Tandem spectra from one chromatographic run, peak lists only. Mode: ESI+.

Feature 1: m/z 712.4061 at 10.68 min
162.0767	100
664.6196	68
261.0364	60
665.6237	45
598.1365	33
298.2740	21
666.6207	20
280.2617	20
262.0401	13
263.2369	11

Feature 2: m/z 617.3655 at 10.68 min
162.0750	100
261.0341	89
540.0068	60
298.2721	45
163.0832	36
280.2599	35
144.0645	34
558.0228	32
98.0653	28
97.0982	28

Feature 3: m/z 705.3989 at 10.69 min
650.6058	100
162.0764	98
261.0367	98
651.6096	34
598.1465	23
280.2648	23
98.9881	21
652.6177	20
653.6258	20
262.2452	19

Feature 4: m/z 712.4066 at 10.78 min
664.6180	100
261.0367	80
162.0754	78
665.6248	75
144.0644	30
262.2520	25
96.0444	23
298.2725	21
280.2628	19
598.1384	18

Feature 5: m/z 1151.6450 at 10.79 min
554.5152	100
555.5160	51
162.0757	24
598.1390	23
1151.6357	23
261.0333	21
664.6147	11
556.5226	11
650.6207	9
1140.0188	8

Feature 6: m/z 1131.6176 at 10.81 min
534.4855	100
516.4739	66
535.4885	58
598.1342	51
261.0352	39
162.0757	38
262.2520	37
1131.6216	31
517.4760	22
952.5392	16

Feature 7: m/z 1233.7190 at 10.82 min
636.5908	100
637.5922	48
598.1416	31
162.0762	22
1233.7113	20
261.0370	18
298.2723	13
638.6119	10
664.6221	7
167.0464	7

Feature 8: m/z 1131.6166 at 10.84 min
534.4865	100
516.4751	62
261.0374	44
262.2519	43
535.4930	37
162.0762	33
598.1395	31
1131.6146	31
517.4816	25
952.5345	13

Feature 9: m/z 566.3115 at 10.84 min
262.2518	100
516.4764	34
162.0744	30
263.2579	27
261.0394	21
282.2811	15
517.4800	14
310.3061	13
91.0549	10
498.4645	10

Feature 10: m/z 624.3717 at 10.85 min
622.0280	100
540.0053	18
477.9875	7
558.0164	6
393.9701	6
413.9742	5
455.9859	5

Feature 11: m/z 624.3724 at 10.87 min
622.0290	100
540.0065	17
477.9868	9
558.0151	7
455.9871	6
475.9930	6

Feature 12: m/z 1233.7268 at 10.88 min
636.5909	100
637.5932	38
162.0759	27
1233.7231	25
261.0380	23
598.1417	21
638.6042	18
636.7580	7
618.7363	7
664.6288	7

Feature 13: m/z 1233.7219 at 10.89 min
636.5906	100
637.5919	45
162.0766	30
1233.7278	23
638.6022	19
598.1348	18
261.0353	13
298.2723	7
599.1436	6
280.2685	6

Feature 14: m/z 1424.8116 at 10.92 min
664.6213	100
665.6285	81
261.0341	33
1261.7642	31
1424.8058	31
1262.7520	29
598.1470	27
162.0737	24
760.1868	15
666.6237	15

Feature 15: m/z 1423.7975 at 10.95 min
664.6204	100
665.6284	77
261.0351	34
1261.7477	26
1423.8129	22
162.0796	15
1262.7609	15
280.2744	13
666.6362	12
600.1369	11

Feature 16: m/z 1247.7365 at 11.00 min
650.6100	100
651.6099	42
652.6101	24
1247.7402	22
162.0721	21
261.0334	21
598.1362	15
298.2730	10
280.2562	9
298.3129	8

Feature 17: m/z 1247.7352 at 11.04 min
650.6069	100
651.6089	31
162.0730	16
598.1335	12
145.0476	11
261.0331	11
298.2765	8
649.6091	8
652.6162	8
659.2821	7

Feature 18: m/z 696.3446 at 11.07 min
659.2848	100
581.2407	40
637.3018	34
582.2370	23
525.1806	20
636.5883	19
261.0369	16
638.3049	16
162.0769	14
634.6150	9

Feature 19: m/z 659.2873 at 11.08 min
659.2867	100
583.2466	12
138.0605	9
639.3170	9
98.0614	7
525.1895	7
649.7056	6
334.9629	6
391.1980	6
189.1721	6

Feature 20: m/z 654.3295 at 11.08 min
581.2430	100
637.3076	58
638.3070	57
582.2465	44
525.1808	41
393.0853	30
337.0192	22
526.1882	18
639.2958	13
617.1556	12

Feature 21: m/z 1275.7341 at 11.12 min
636.5912	100
637.5970	50
168.0712	15
638.6003	15
204.0835	12
326.0813	10
281.2722	9
261.0372	8
635.5870	8
598.1384	7

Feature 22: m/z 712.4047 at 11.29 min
162.0767	100
664.6213	100
261.0364	100
665.6274	52
298.2731	37
98.9851	22
666.6323	20
145.0514	19
646.6144	17
262.2534	16

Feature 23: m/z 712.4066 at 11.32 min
664.6208	100
261.0366	82
162.0760	63
665.6227	60
298.2725	37
262.2515	25
144.0679	18
262.0383	16
598.1379	15
280.2660	14

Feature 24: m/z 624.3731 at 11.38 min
622.0284	100
540.0068	16
477.9895	7
558.0110	5
455.9850	5
475.9929	5
393.9687	4

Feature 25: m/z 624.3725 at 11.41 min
622.0280	100
540.0050	20
477.9897	6
558.0160	6
393.9690	5
475.9932	4
455.9857	4

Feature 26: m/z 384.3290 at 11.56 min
384.3250	100
382.3217	8
129.0504	8
127.0345	8
364.3355	7
129.1001	7
128.9668	6
167.9678	6
179.0105	5
125.0967	5

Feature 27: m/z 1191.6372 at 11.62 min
552.4968	100
553.4984	46
204.0853	22
138.0519	15
168.0622	14
126.0556	12
298.2629	9
554.5099	8
281.2620	8
670.8253	7

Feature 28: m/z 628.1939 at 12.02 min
355.0689	100
223.0613	56
299.0611	39
266.9964	39
356.0693	39
285.0072	34
225.0414	30
359.0272	29
357.0688	29
281.0488	25

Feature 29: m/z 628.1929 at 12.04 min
355.0701	100
223.0619	66
299.0598	48
359.0306	40
225.0408	38
285.0080	38
356.0680	34
281.0496	34
357.0696	31
266.9952	30

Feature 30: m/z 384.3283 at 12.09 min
384.3278	100
379.8064	10
196.0845	7
195.0279	7
178.9838	6
227.2234	5
382.3526	5
251.8651	5
116.9628	5
123.0834	5

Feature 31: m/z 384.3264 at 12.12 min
384.3290	100
344.3619	8
189.1009	8
314.1852	8
345.3367	8
143.9565	7
320.9529	7
363.3154	7
291.1547	6
105.0718	6

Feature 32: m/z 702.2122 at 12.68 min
355.0686	100
285.0096	55
299.0619	39
357.0703	38
359.0314	28
360.0287	27
356.0717	26
223.0661	25
371.1011	24
281.0514	22

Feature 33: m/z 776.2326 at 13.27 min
355.0691	100
359.0270	40
281.0497	37
371.1007	32
429.0913	30
341.0133	29
356.0740	29
223.0647	28
299.0616	24
357.0650	24

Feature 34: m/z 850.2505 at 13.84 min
355.0687	100
371.1004	39
356.0694	36
357.0673	36
359.0269	31
299.0583	28
429.0930	18
223.0650	17
281.0493	16
300.0562	16

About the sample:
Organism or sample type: Solanum tuberosum
Instrument: maXis Impact
Preparation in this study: Potato samples processed by six cooking methods, extracted, 5 ul injected on C18 reversed-phase UHPLC, Bruker maXis Impact, positive-mode LC-MS/MS.
Material: potato tuber
Flesh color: Red
Treatment: Microwaved
Method: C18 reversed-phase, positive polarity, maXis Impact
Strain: Mountain Rose
Project: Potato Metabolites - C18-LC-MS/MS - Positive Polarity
